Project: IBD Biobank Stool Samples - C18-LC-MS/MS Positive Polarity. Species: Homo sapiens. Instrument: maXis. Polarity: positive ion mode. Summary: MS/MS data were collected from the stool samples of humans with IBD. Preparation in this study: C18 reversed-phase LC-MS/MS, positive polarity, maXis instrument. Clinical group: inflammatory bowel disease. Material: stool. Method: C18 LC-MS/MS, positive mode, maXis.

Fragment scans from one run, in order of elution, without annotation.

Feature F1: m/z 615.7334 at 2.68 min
strong (>30%): 129.079 136.051 249.116 472.195
medium (5-30%): 155.053 183.119 185.060 200.104 201.087 213.049 215.100 216.061 226.078 229.114 243.088 244.087 250.117 260.151 269.079 272.114 273.072 277.105 313.133 323.113 341.122 375.159 454.187 473.195

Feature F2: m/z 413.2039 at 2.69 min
strong (>30%): 157.106 229.115
medium (5-30%): 120.059 129.079 143.091 185.096 186.096 199.142 230.118 231.125
weak (<5%): 110.052 116.049 124.053 130.042 132.059 132.080 136.052 159.063 170.031 171.083 182.096 183.118 185.131 197.093 213.050 215.101 277.101 294.096

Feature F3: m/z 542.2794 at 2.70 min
strong (>30%): 229.138
medium (5-30%): 155.069 173.079 183.062 201.072 230.141
weak (<5%): 120.072 159.079 174.082 183.135 202.076 211.127 342.212

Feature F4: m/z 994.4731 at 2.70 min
strong (>30%): 768.322 769.325
medium (5-30%): 671.276 770.328 994.473
weak (<5%): 126.045 227.159 421.250 508.203 574.229 672.279

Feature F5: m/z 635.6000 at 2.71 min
strong (>30%): 110.062 215.123
medium (5-30%): 120.071 129.094 157.049 157.120 159.079 174.074 183.134 185.042 185.115 185.150 186.109 199.094 201.108 202.066 211.128 214.102 227.085 229.136 235.102 237.117 260.067 286.121 311.148 340.053 425.246 530.240

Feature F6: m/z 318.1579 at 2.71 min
strong (>30%): 132.071 144.070 159.080
medium (5-30%): 117.047 130.055 133.074 142.055 160.082 170.046 301.134
weak (<5%): 115.045 141.091 143.061 145.073

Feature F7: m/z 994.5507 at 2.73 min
strong (>30%): 768.382 769.384
medium (5-30%): 671.329 672.330 770.388 994.551
weak (<5%): 126.055 167.118 195.114 227.177 324.229 421.282 508.242 574.275

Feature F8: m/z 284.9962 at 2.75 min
strong (>30%): 108.035 155.997
medium (5-30%): 92.041 109.037 130.005 157.000
weak (<5%): 132.002 157.993 184.057

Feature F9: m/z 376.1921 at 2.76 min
strong (>30%): 120.070 172.101 217.118
medium (5-30%): 103.046 104.043 130.053 132.068 132.087 133.071 136.064 144.069 146.048 159.076 166.070 169.118 170.044 173.101 185.148 187.070 188.055 199.068 218.120 219.128 229.138 233.146 245.163 263.116 279.144

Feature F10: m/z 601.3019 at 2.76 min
strong (>30%): 120.070 129.090 143.105 159.074 171.096 183.096 197.110 201.105 203.104 214.134 215.119 228.112 229.098 231.095 242.129 243.113 254.128 321.103 357.144 358.128 359.144
medium (5-30%): 101.060 158.087 173.114 199.165 211.089 300.130 355.201

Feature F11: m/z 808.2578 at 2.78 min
strong (>30%): 169.070 240.133 263.061 268.123 279.090 360.098 431.124 432.126 530.176
medium (5-30%): 141.079 143.097 159.065 170.070 186.093 227.067 235.069 263.097 280.092 361.101 378.139 383.132 403.133 414.168 433.124 502.186 531.176 545.147 546.204

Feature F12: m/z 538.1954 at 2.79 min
strong (>30%): 110.054 120.061 136.052 159.066 188.041 213.123 215.106 221.096 263.096 292.082
medium (5-30%): 129.079 130.043 166.060 169.105 173.062 181.068 183.119 187.114 201.089 205.065 207.080 217.101 224.106 229.082 229.119 245.090 249.083 277.071
